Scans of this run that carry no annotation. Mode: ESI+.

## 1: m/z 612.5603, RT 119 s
355.1167(0.513)
356.0773(0.201)
357.1118(1.000)
393.3163(0.132)
527.0353(0.148)
528.2557(0.123)
552.5896(0.506)
555.0001(0.285)
577.7587(0.282)
595.1083(0.126)

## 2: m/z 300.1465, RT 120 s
181.2083(0.059)
234.9557(0.068)
240.1414(0.058)
241.1561(0.194)
267.0018(0.067)
268.2590(0.479)
269.8128(0.111)
281.2971(0.107)
282.3093(0.369)
283.2336(1.000)

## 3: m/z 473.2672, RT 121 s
203.9337(0.205)
341.3047(0.226)
354.1826(0.196)
369.3810(1.000)
391.2626(0.242)
412.9653(0.154)
415.2164(0.320)
428.9449(0.271)
455.1110(0.226)
456.1875(0.871)

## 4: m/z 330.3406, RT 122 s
104.9930(0.023)
135.0155(0.010)
145.1049(0.016)
179.8283(0.010)
186.0600(0.014)
228.1917(0.011)
269.2681(0.010)
304.8559(0.009)
317.3298(0.009)
330.3383(1.000)

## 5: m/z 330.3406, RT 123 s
238.2695(0.285)
240.9868(0.265)
253.9028(0.443)
255.1038(0.696)
268.2897(0.398)
269.2541(1.000)
272.1173(0.602)
294.2490(0.260)
312.1797(0.744)
313.2282(0.668)

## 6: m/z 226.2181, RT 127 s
150.1193(0.575)
166.1405(0.250)
184.2357(0.349)
185.1726(0.227)
192.2321(0.227)
194.1696(0.089)
198.1744(0.056)
208.1708(1.000)
209.2667(0.285)

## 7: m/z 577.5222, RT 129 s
149.1175(0.152)
239.2507(0.674)
247.1562(0.197)
265.2845(1.000)
313.1885(0.284)
392.9466(0.253)
513.0945(0.150)
556.4547(0.345)
559.2911(0.403)
560.4613(0.443)

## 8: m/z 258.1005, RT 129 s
95.9584(0.018)
116.0369(0.019)
120.8825(0.023)
131.0738(0.023)
178.9356(0.019)
190.1127(0.018)
190.8975(0.021)
207.8303(0.019)
220.1978(0.021)
258.0974(1.000)

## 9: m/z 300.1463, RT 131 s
101.0414(0.117)
212.1639(0.078)
215.2183(0.059)
240.8313(0.129)
258.9639(0.089)
268.3304(0.785)
269.2915(0.108)
282.2495(1.000)
283.2037(0.785)
286.6834(0.092)

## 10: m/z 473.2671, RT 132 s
326.1789(0.333)
408.8152(0.250)
413.3622(0.620)
414.3033(0.251)
415.0691(0.419)
429.3205(0.339)
441.8355(0.230)
455.0835(1.000)
456.1778(0.437)
464.5161(0.459)

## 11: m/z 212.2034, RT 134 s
58.0599(0.127)
86.0858(0.539)
99.1367(0.115)
136.0887(0.142)
142.0266(0.099)
154.0567(0.172)
166.1341(0.161)
179.1630(0.252)
194.1855(1.000)
195.1329(0.868)

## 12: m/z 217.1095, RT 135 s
106.0967(0.129)
111.1292(0.147)
129.0562(0.061)
129.9461(0.063)
142.9984(0.117)
155.0734(0.254)
157.0899(0.105)
173.0268(0.988)
175.2012(0.056)
199.0969(1.000)

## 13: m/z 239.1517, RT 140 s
89.1208(0.310)
133.0495(1.000)
151.0425(0.113)
177.0896(0.241)
195.1272(0.073)
221.1792(0.154)

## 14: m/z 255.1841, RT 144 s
127.1017(0.062)
129.1589(0.069)
135.1391(0.100)
141.1294(0.075)
155.1761(0.219)
177.1933(0.126)
187.1831(0.061)
223.0382(0.232)
237.1630(1.000)
238.2820(0.079)

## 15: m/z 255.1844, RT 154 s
114.1135(0.321)
155.1401(0.495)
171.1718(0.547)
173.1498(0.258)
187.1087(1.000)
201.0441(0.286)
212.1717(0.548)
223.1111(0.458)
237.3000(0.609)
238.2540(0.384)

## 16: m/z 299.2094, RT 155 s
136.1216(0.048)
155.1522(0.136)
181.1221(0.041)
198.1998(1.000)
256.0342(0.042)
257.0448(0.074)
267.2182(0.195)
268.2943(0.147)
281.2842(0.203)
282.2303(0.086)

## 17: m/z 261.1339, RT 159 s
173.1023(0.156)
191.1909(0.148)
203.2501(0.153)
204.1689(0.137)
205.1369(0.307)
219.1025(0.129)
229.1293(0.307)
232.0286(0.400)
243.2030(1.000)
244.2251(0.311)

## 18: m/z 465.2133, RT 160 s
249.0738(0.177)
383.0737(0.210)
397.0605(0.406)
398.2125(0.235)
405.2796(0.262)
421.2340(0.145)
423.1478(0.231)
429.8407(0.199)
447.2502(1.000)
448.2007(0.190)

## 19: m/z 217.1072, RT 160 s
95.0839(0.032)
111.0127(0.045)
143.0892(0.065)
155.1014(0.355)
157.1589(0.068)
169.9365(0.088)
173.1665(1.000)
174.1245(0.065)
185.1913(0.216)
199.1470(0.821)

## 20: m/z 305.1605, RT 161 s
173.0627(0.142)
203.1082(0.072)
223.1480(0.101)
244.2509(0.090)
245.1781(0.110)
263.2633(0.069)
273.0331(0.089)
286.2315(0.147)
287.1431(1.000)
288.2563(0.138)

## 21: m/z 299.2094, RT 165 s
137.0685(0.031)
155.0727(0.145)
184.1879(0.068)
198.1376(1.000)
199.1477(0.146)
228.1744(0.038)
240.2346(0.052)
256.2714(0.113)
281.2904(0.062)
282.2190(0.049)

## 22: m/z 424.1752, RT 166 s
290.2103(0.328)
308.6909(0.272)
356.9986(0.450)
367.2870(0.329)
389.3092(0.420)
392.1873(0.560)
405.3098(0.718)
406.2113(1.000)
407.3644(0.573)
415.4305(0.591)

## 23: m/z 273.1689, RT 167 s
185.1303(0.203)
186.0596(0.219)
187.0637(0.308)
211.1967(0.234)
212.0591(0.211)
227.2596(0.247)
231.1925(0.533)
245.2935(0.303)
255.2112(1.000)
256.2499(0.401)

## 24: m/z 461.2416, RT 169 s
227.2230(0.033)
235.1630(0.040)
275.1071(0.519)
376.2324(0.077)
400.3671(0.044)
417.1913(0.038)
443.3365(0.114)
444.1945(1.000)

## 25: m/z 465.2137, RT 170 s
295.1978(0.262)
383.1385(0.557)
407.3933(0.274)
423.3502(0.292)
430.4314(0.357)
432.9740(0.290)
437.3199(0.326)
447.2864(1.000)
448.2502(0.959)
456.8924(0.295)

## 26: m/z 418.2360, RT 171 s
116.0404(0.556)
135.1212(0.175)
209.1203(1.000)
250.1783(0.707)
317.0118(0.196)
376.3976(0.166)
383.3727(0.302)
400.2236(0.638)
401.1494(0.314)
401.9966(0.211)

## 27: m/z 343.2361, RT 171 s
116.1410(0.034)
199.2285(0.127)
201.1370(1.000)
282.3207(0.440)
325.3554(0.046)

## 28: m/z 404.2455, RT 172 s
102.0473(0.177)
135.1004(0.398)
173.0906(0.128)
176.1380(0.135)
236.1242(1.000)
237.1857(0.181)
326.7883(0.144)
330.3424(0.129)
386.2732(0.355)
387.3998(0.244)

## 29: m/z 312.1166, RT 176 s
130.0890(0.295)
135.1455(0.373)
201.1825(0.146)
211.1486(0.590)
227.2556(0.115)
238.1339(0.256)
253.2556(0.115)
266.0644(0.115)
294.2396(1.000)
295.2230(0.189)

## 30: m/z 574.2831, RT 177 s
135.1068(0.619)
463.2377(1.000)
498.4738(0.278)
514.0357(0.250)
525.1155(0.188)
539.5211(0.188)
542.3876(0.281)
543.6422(0.526)
555.2877(0.203)
556.3563(0.478)

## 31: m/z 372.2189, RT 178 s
88.1087(0.199)
135.1680(0.233)
147.0979(0.227)
260.2212(0.419)
302.1473(0.581)
312.3141(0.304)
314.3010(0.230)
330.2848(0.187)
354.2457(1.000)
355.2460(0.627)

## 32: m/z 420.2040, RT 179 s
135.0910(0.118)
136.1465(0.042)
235.1170(0.944)
236.2054(0.045)
310.1366(0.071)
361.2575(0.045)
376.3572(0.060)
385.2298(0.100)
402.4431(0.311)
403.1968(1.000)

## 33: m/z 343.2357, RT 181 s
116.0280(0.049)
199.1182(0.110)
201.1666(0.920)
282.2613(1.000)

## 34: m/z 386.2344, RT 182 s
135.1437(0.261)
209.0809(0.091)
267.1667(0.118)
282.3337(0.090)
312.0816(0.110)
327.3656(0.395)
340.2784(0.096)
368.3518(0.844)
369.3269(1.000)
370.4103(0.111)

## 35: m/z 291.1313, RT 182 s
91.8784(0.021)
126.1704(0.021)
140.8551(0.020)
148.8627(0.023)
194.2150(0.031)
221.0052(0.024)
260.0522(0.022)
284.3415(0.023)
291.1319(1.000)

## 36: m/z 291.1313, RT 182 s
124.0799(0.138)
138.1139(0.088)
214.8398(0.110)
222.1473(0.136)
229.2546(0.098)
231.2307(0.089)
245.2582(0.173)
247.1779(0.105)
259.1707(0.198)
273.2217(1.000)

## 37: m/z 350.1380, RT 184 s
171.1193(1.000)
209.1543(0.178)
273.1799(0.279)
288.2857(0.305)
292.2029(0.156)
308.1229(0.176)
318.3676(0.151)
332.3117(0.356)
333.2220(0.382)
341.7236(0.245)

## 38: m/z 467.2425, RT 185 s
135.0965(0.181)
183.1480(0.666)
254.2433(0.215)
317.2464(0.250)
382.1462(0.269)
385.1422(0.454)
409.3109(0.186)
431.2981(0.446)
449.1963(0.964)
450.3764(1.000)

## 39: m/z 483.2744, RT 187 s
125.9786(0.115)
229.9929(0.115)
237.1525(0.118)
338.0808(0.109)
357.2797(0.119)
423.1138(0.268)
425.2181(0.182)
447.2029(1.000)
465.9338(0.114)
468.4286(0.115)

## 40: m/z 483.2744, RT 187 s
275.2074(0.065)
423.1022(0.210)
425.2143(1.000)
440.2731(0.032)
447.1930(0.209)
465.1843(0.131)

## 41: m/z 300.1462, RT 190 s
135.0778(0.275)
167.1044(0.050)
198.1942(0.094)
254.2158(0.815)
256.3064(0.129)
268.2586(0.512)
270.1890(0.098)
282.3512(0.520)
283.1970(1.000)
285.1719(0.182)

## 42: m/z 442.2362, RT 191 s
153.1248(0.884)
191.1071(0.945)
194.2329(0.990)
212.0765(0.896)
266.2226(0.843)
324.0061(1.000)
334.9618(0.886)
348.2570(0.994)
398.2636(0.836)
401.2089(0.866)

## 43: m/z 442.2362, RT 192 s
308.1552(0.068)
381.3797(0.041)
383.3229(0.049)
406.4748(0.045)
407.3056(0.041)
423.3143(0.039)
424.2324(0.123)
425.3047(1.000)
426.2724(0.301)

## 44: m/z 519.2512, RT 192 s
234.0893(0.321)
235.1329(0.245)
275.0879(0.520)
327.2001(0.240)
434.4792(0.199)
459.3206(0.231)
461.2784(1.000)
500.4833(0.271)
501.3852(0.665)
510.0077(0.189)

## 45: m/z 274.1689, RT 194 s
59.9498(0.460)
115.9767(0.182)
118.0599(0.185)
123.1581(0.172)
123.9329(0.126)
198.1675(0.319)
213.2728(0.091)
256.2969(0.714)
257.1544(1.000)
257.9777(0.305)

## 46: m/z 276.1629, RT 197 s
118.0865(0.103)
172.1404(0.119)
180.1858(0.136)
183.1100(0.093)
218.1918(1.000)
220.2042(0.123)
234.2029(0.375)
241.1452(0.198)
248.1534(0.269)
259.0988(0.106)

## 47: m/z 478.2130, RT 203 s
176.1998(0.287)
303.7208(0.389)
404.3138(0.409)
418.2947(0.606)
419.2534(0.995)
440.4161(0.255)
442.7991(1.000)
443.4265(0.392)
460.4187(0.549)
461.4003(0.881)

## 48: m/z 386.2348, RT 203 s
84.0262(0.117)
102.0945(0.463)
173.1752(0.117)
191.0853(0.528)
236.1705(0.292)
326.3463(0.096)
350.3117(0.163)
366.9892(0.102)
368.2382(1.000)
369.3369(0.390)

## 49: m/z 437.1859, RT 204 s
234.0606(0.340)
418.3921(0.043)
420.2615(1.000)

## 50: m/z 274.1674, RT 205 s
138.1516(0.055)
172.2001(0.906)
180.1990(0.478)
185.1701(0.106)
190.0494(0.225)
214.1430(0.179)
242.2565(0.123)
257.1815(1.000)

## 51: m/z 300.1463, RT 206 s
137.0949(0.167)
150.0026(0.128)
195.1836(0.124)
214.2364(0.170)
254.2292(0.260)
255.1916(0.372)
269.0327(0.199)
269.7964(0.129)
282.3030(1.000)
283.2710(0.919)

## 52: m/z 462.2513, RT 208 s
135.0975(0.061)
160.0648(0.037)
173.1415(0.134)
209.0907(0.308)
356.2664(0.040)
386.1956(1.000)
386.8324(0.070)
427.3141(0.046)
444.2274(0.052)
445.2039(0.227)

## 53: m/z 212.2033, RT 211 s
81.1077(0.154)
124.0059(0.171)
126.0725(0.665)
136.1708(1.000)
140.1410(0.128)
150.0888(0.165)
152.1008(0.381)
153.1422(0.247)
177.9562(0.151)
179.2276(0.102)

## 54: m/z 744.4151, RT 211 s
184.0268(0.391)
355.2159(0.246)
442.3627(0.411)
603.5767(0.324)
662.9957(0.422)
684.2733(0.768)
685.2068(0.258)
700.2188(0.387)
726.4307(1.000)
727.4847(0.235)

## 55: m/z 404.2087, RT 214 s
135.0493(0.241)
173.0843(0.181)
191.0638(0.164)
219.0887(0.099)
237.0625(1.000)

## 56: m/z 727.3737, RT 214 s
209.1079(0.082)
275.1418(0.102)
519.1619(0.500)
559.2659(1.000)
643.4418(0.047)
667.2925(0.090)
671.5163(0.058)
685.5342(0.048)
710.2786(0.088)
727.3828(0.272)

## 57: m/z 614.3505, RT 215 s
135.0138(0.200)
267.1166(0.181)
312.1819(0.079)
328.1570(0.076)
330.2134(1.000)
331.2407(0.132)
357.0392(0.077)
555.0567(0.081)
596.3164(0.226)
597.2916(0.207)

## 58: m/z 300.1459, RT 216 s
176.1732(0.111)
212.0902(0.136)
238.1380(0.125)
240.3004(0.161)
254.1621(0.256)
255.1693(0.277)
268.2588(0.657)
269.1818(0.182)
282.2007(0.616)
283.1989(1.000)

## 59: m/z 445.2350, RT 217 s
160.1391(0.078)
241.0887(0.168)
363.0873(0.218)
376.1658(0.076)
387.1004(0.249)
402.2412(0.239)
407.2564(0.178)
427.0562(0.415)
428.3601(0.297)
429.1289(1.000)

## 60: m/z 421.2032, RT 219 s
135.1509(1.000)
136.0901(0.631)
213.2608(0.462)
339.0763(0.668)
361.2937(0.306)
363.0513(0.858)
385.3494(0.636)
389.3424(0.417)
403.4362(0.565)
406.4316(0.417)

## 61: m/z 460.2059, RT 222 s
138.0926(0.031)
312.0436(1.000)
340.0558(0.058)
375.1092(0.193)
442.2352(0.274)
443.2596(0.115)

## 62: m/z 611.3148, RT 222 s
325.2205(0.239)
327.2048(0.443)
354.9527(0.848)
355.9672(1.000)
371.2302(0.349)
525.9426(0.280)
529.1351(0.528)
553.2418(0.231)
576.3234(0.221)
593.3364(0.622)

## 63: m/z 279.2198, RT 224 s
85.0949(0.051)
89.0247(0.381)
107.0974(0.033)
133.0413(0.309)
151.1392(0.035)
173.1605(0.362)
177.1160(0.215)
195.1275(1.000)
217.2588(0.071)
235.2289(0.053)

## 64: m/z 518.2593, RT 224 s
135.0814(0.103)
138.0551(0.103)
201.0492(0.041)
219.0588(0.067)
234.1133(0.234)
312.1166(0.367)
353.9832(0.043)
375.1536(0.218)
442.1960(0.098)
460.2064(1.000)

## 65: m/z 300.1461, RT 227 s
149.0975(0.112)
198.1286(0.105)
236.2972(0.230)
240.2336(0.193)
254.2302(1.000)
255.2422(0.165)
268.2365(0.714)
281.2248(0.566)
282.2255(0.941)
283.1591(0.574)

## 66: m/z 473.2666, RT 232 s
211.1799(0.267)
263.0002(0.263)
368.2172(0.287)
390.9214(1.000)
413.0934(0.262)
415.0381(0.790)
432.1124(0.300)
433.7581(0.378)
455.3515(0.566)
456.4718(0.448)

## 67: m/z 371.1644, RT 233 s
129.1190(0.818)
147.0308(0.537)
241.2545(0.372)
259.2529(1.000)
268.2460(0.279)
283.2850(0.201)
299.7225(0.354)
309.3336(0.132)
311.3475(0.395)
353.3600(0.879)

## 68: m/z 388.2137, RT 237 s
135.0060(0.227)
178.1827(0.119)
267.1461(0.399)
312.1620(1.000)
371.3237(0.333)

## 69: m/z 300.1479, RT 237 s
171.1101(0.055)
201.2049(0.102)
226.2098(0.062)
238.2753(0.191)
254.0476(0.086)
255.2258(0.067)
257.2555(0.056)
262.0955(0.054)
282.3021(1.000)
283.2603(0.604)

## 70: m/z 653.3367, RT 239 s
275.1189(0.143)
519.2714(1.000)
559.3066(0.347)

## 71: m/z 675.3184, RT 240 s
355.1278(0.055)
372.1884(0.030)
537.4359(0.055)
592.4889(0.036)
593.1387(0.034)
633.3262(0.102)
656.9500(0.092)
657.7556(0.030)
658.4124(0.037)
675.3093(1.000)

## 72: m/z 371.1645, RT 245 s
111.0441(0.012)
115.0874(0.024)
162.8436(0.011)
181.0959(0.011)
214.2119(0.015)
234.1894(0.010)
247.1840(0.009)
310.2749(0.034)
359.3320(0.012)
371.1646(1.000)

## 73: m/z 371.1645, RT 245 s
129.0379(0.397)
147.0310(0.424)
201.1759(0.139)
227.1340(0.107)
241.1918(0.376)
259.2383(1.000)
271.0595(0.176)
287.2629(0.109)
310.2288(0.630)
352.6592(0.324)

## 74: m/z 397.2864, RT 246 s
117.0678(1.000)
223.2105(0.113)
229.1384(0.080)
230.2231(0.172)
271.1442(0.885)
337.2904(0.123)
338.3733(0.184)
339.2956(0.183)
379.3880(0.395)
380.4120(0.217)

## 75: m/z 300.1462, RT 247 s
225.8048(0.006)
268.2656(0.011)
269.2682(0.008)
300.1461(1.000)

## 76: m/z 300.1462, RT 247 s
72.0171(0.059)
190.1944(0.091)
231.2831(0.063)
238.2420(0.608)
239.2455(0.209)
249.2809(0.076)
265.1317(0.088)
268.2407(1.000)
281.7437(0.228)
283.2641(0.562)

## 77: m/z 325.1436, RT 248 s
115.9281(0.035)
118.0081(0.032)
135.0816(0.114)
142.9392(0.949)
191.7993(0.029)
248.2206(0.033)
325.1428(1.000)

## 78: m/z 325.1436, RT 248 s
142.8676(0.732)
181.1762(0.150)
190.8289(0.278)
233.2949(0.103)
251.2745(0.281)
265.2285(0.128)
279.2884(0.133)
287.1571(0.158)
307.1811(1.000)
308.2372(0.418)

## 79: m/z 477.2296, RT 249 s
129.0264(0.075)
175.0512(0.077)
191.1779(0.138)
285.1523(0.672)
327.1269(1.000)
357.3044(0.072)
403.2080(0.089)
417.2657(0.302)
459.2314(0.202)
460.3049(0.081)

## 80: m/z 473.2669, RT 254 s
189.0160(0.222)
325.3054(0.330)
334.1938(0.419)
337.1663(0.286)
380.0036(0.355)
404.7618(0.220)
413.0255(0.371)
414.3124(0.400)
415.3220(1.000)
456.2180(0.211)

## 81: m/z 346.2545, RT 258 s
102.0856(0.112)
118.1198(0.106)
135.1300(0.083)
179.2314(0.083)
200.1876(0.378)
228.2356(0.097)
284.2837(0.456)
285.3062(1.000)
286.1130(0.124)
328.4074(0.916)

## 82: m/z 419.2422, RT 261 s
135.0065(1.000)
173.1824(0.252)
265.0613(0.204)
275.1420(0.196)
293.1636(0.390)
324.0855(0.117)
325.3393(0.109)
361.2475(0.192)
387.1949(0.110)
402.3044(0.202)

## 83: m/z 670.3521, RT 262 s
300.2679(0.146)
397.4128(0.101)
451.4437(0.181)
553.3942(0.116)
609.3813(0.140)
610.3801(1.000)
612.6286(0.094)
642.1833(0.112)
652.4573(0.491)
653.4496(0.145)

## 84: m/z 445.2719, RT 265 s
191.1685(0.217)
271.2554(0.118)
363.2149(0.241)
369.3393(0.385)
384.4427(0.144)
385.1441(0.287)
386.6507(0.151)
387.3474(0.171)
428.4669(0.617)
429.2250(1.000)

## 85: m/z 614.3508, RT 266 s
325.1716(0.584)
326.1280(0.252)
357.0866(0.298)
480.2377(0.362)
520.5509(0.287)
529.0942(0.338)
556.2335(0.203)
562.0435(0.347)
596.3031(1.000)
597.3979(0.783)

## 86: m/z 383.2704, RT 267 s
117.1213(1.000)
191.0879(0.037)
223.0064(0.031)
229.1518(0.039)
239.1449(0.046)
323.0014(0.103)
325.2538(0.305)
333.1385(0.035)
365.3528(0.281)

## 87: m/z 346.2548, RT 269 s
146.1017(0.160)
200.2554(0.577)
203.1258(0.162)
249.2240(0.236)
287.2183(0.227)
288.1434(0.285)
304.2239(0.244)
305.1833(0.380)
328.3056(1.000)
329.1913(0.267)

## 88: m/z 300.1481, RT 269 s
98.9749(0.008)
102.0848(0.007)
157.8937(0.009)
174.0251(0.008)
229.8135(0.007)
231.2109(0.008)
259.0623(0.009)
268.2663(0.022)
293.9959(0.013)
300.1459(1.000)

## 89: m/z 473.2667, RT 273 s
187.1004(0.291)
238.8464(0.151)
240.9042(0.455)
358.1324(0.145)
387.1309(0.138)
412.2131(0.326)
415.2840(0.787)
429.0189(0.369)
455.2329(1.000)
456.1536(0.175)

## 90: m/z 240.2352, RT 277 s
128.0067(0.146)
152.1729(0.172)
169.0961(0.471)
178.9714(0.198)
180.2143(0.098)
181.1197(1.000)
194.1711(0.401)
208.1687(0.110)
222.2034(0.336)
223.1898(0.313)

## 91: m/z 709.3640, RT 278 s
135.0812(0.099)
191.1080(0.253)
275.1516(0.260)
280.2231(0.052)
292.8924(0.059)
317.0604(0.062)
461.9454(0.053)
601.9487(0.058)
701.4115(0.073)
709.3679(1.000)

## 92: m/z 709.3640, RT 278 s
274.9039(0.346)
519.2102(0.922)
559.3219(1.000)
591.2729(0.066)
627.2127(0.086)
649.3336(0.163)
650.9918(0.101)
666.4362(0.245)
691.3165(0.159)
692.3547(0.427)

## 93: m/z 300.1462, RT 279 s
213.7647(0.008)
239.2504(0.043)
260.9735(0.009)
268.2658(0.025)
282.2426(0.014)
300.1460(1.000)

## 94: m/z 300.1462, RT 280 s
90.1235(0.070)
189.1560(0.083)
239.2166(1.000)
244.2211(0.076)
255.2907(0.091)
268.3123(0.659)
269.3295(0.137)
270.3148(0.089)
282.2960(0.851)
283.2141(0.750)

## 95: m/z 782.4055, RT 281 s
599.5248(0.101)
697.2342(0.064)
722.4767(0.289)
723.4956(1.000)
724.2429(0.129)
738.9952(0.169)
746.3842(0.287)
747.8072(0.116)
764.4946(0.089)
765.3361(0.080)

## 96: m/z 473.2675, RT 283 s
240.9209(0.797)
333.4109(0.338)
357.1521(0.647)
385.3311(0.556)
413.1837(0.779)
415.0984(0.703)
431.0038(0.546)
441.2833(0.582)
455.3972(0.896)
456.4662(1.000)

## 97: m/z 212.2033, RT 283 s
127.1014(0.135)
136.1437(0.685)
138.1045(0.320)
152.1591(0.576)
154.1905(0.267)
168.1601(0.245)
176.0236(0.163)
177.2256(0.138)
179.1971(1.000)
195.2237(0.593)

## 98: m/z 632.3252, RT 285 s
134.9984(0.168)
419.1785(0.135)
447.2518(0.085)
453.0793(0.031)
503.2823(0.047)
521.1899(1.000)
521.8290(0.039)
597.3051(0.263)
614.4874(0.099)
615.4274(0.035)

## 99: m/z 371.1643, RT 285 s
101.0264(0.117)
111.0612(0.123)
129.0125(0.363)
228.2169(0.089)
241.2627(0.299)
259.2585(1.000)
297.2500(0.127)
310.2882(0.257)
353.2365(0.520)
354.3048(0.103)

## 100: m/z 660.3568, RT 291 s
191.2444(0.093)
209.1281(0.051)
327.3008(0.084)
475.4559(0.208)
493.2989(1.000)
507.4267(0.053)
549.3362(0.080)
616.3655(0.066)
625.3430(0.119)
643.3140(0.935)

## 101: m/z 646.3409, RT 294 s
134.9912(0.125)
419.1992(0.141)
535.2301(1.000)
565.2241(0.031)
588.3434(0.032)
611.2125(0.234)

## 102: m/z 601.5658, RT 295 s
240.2154(0.173)
281.1182(0.082)
300.1581(0.071)
301.2465(1.000)
519.1504(0.071)
541.2603(0.086)
543.3922(0.060)
583.4734(0.144)
584.4651(0.386)
585.3248(0.261)

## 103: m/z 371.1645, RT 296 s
129.0759(0.423)
147.0787(0.569)
209.2656(0.179)
228.1513(0.146)
241.2064(0.361)
259.2536(1.000)
310.3555(0.971)
311.2751(0.813)
352.9547(0.469)
354.3095(0.602)

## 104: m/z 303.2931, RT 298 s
240.2268(0.221)
241.2245(0.689)
242.2298(1.000)

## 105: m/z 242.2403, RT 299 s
86.0127(0.198)
87.0987(0.193)
96.0517(0.081)
142.1861(0.479)
156.1688(0.066)
165.1097(0.119)
177.2026(0.077)
206.2182(0.086)
207.1813(0.068)
225.2256(1.000)

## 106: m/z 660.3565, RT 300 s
209.1272(0.058)
265.2110(0.060)
357.1726(0.107)
475.3170(0.129)
493.2466(1.000)
531.3494(0.047)
549.5162(0.041)
563.4355(0.048)
625.3837(0.062)
643.3337(0.820)

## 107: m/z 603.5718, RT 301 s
247.2423(0.121)
265.1854(0.281)
301.3123(0.237)
302.3394(0.181)
303.2851(0.192)
465.4412(0.109)
524.9796(1.000)
585.4282(0.160)
586.3804(0.100)
594.7329(0.184)

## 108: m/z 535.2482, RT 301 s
325.3324(0.334)
450.1780(0.219)
453.2910(1.000)
454.0627(0.207)
475.4955(0.167)
491.3194(0.225)
516.5695(0.738)
517.4178(0.422)
518.2285(0.323)
520.0496(0.189)

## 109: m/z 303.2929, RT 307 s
100.0134(0.034)
240.2339(0.121)
241.2370(0.288)
242.2399(1.000)

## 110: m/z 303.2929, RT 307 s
240.3214(0.219)
241.2498(0.723)
242.2258(1.000)

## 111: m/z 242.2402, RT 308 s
107.0751(0.058)
142.0616(0.598)
184.1162(0.417)
207.1403(0.256)
209.9280(0.199)
214.2098(0.055)
224.2415(0.777)
225.1927(1.000)

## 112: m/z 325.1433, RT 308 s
120.9280(0.040)
135.1520(0.201)
142.9006(1.000)
163.1689(0.038)
263.2931(0.889)
264.3303(0.233)
279.3007(0.040)
307.3834(0.467)
308.3224(0.079)
309.3712(0.037)

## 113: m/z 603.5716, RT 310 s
247.2828(0.309)
265.2864(0.621)
273.2520(0.299)
323.2054(0.309)
339.1420(0.436)
465.3922(1.000)
503.7090(0.389)
585.1176(0.340)
585.7612(0.447)
586.5388(0.502)

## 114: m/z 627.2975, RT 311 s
325.0717(1.000)
326.2158(0.124)
445.0620(0.190)
545.0836(0.037)

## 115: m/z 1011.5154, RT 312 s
135.0817(0.084)
141.0772(0.050)
173.0965(0.043)
209.1178(0.101)
275.1515(0.101)
325.1797(0.049)
370.1789(0.040)
938.4569(0.041)
994.4848(0.110)
1011.5170(1.000)

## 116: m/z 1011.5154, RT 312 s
275.2010(0.207)
493.3887(0.075)
519.2206(0.260)
559.2685(1.000)
803.2687(0.466)
843.4245(0.603)
950.5494(0.116)
951.6179(0.116)
994.5768(0.674)
1011.5074(0.780)

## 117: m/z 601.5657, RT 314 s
135.0375(0.219)
253.1714(0.174)
301.2726(0.831)
339.3660(0.195)
420.3267(0.162)
469.3817(0.218)
541.1531(0.224)
543.4446(0.197)
583.7250(0.425)
584.5324(1.000)

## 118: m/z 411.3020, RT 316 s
117.0795(1.000)
183.1208(0.048)
259.7932(0.054)
308.3457(0.044)
326.3543(0.039)
351.2378(0.116)
353.2114(0.141)
369.2849(0.134)
393.2054(0.060)
394.3293(0.090)

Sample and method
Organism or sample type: Homo sapiens
Mass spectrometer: LTQ Orbitrap Velos
Material: cells
Time: 48 h
Strain: HEK293T
Treatment: viral protein NSP11 plasmid
Data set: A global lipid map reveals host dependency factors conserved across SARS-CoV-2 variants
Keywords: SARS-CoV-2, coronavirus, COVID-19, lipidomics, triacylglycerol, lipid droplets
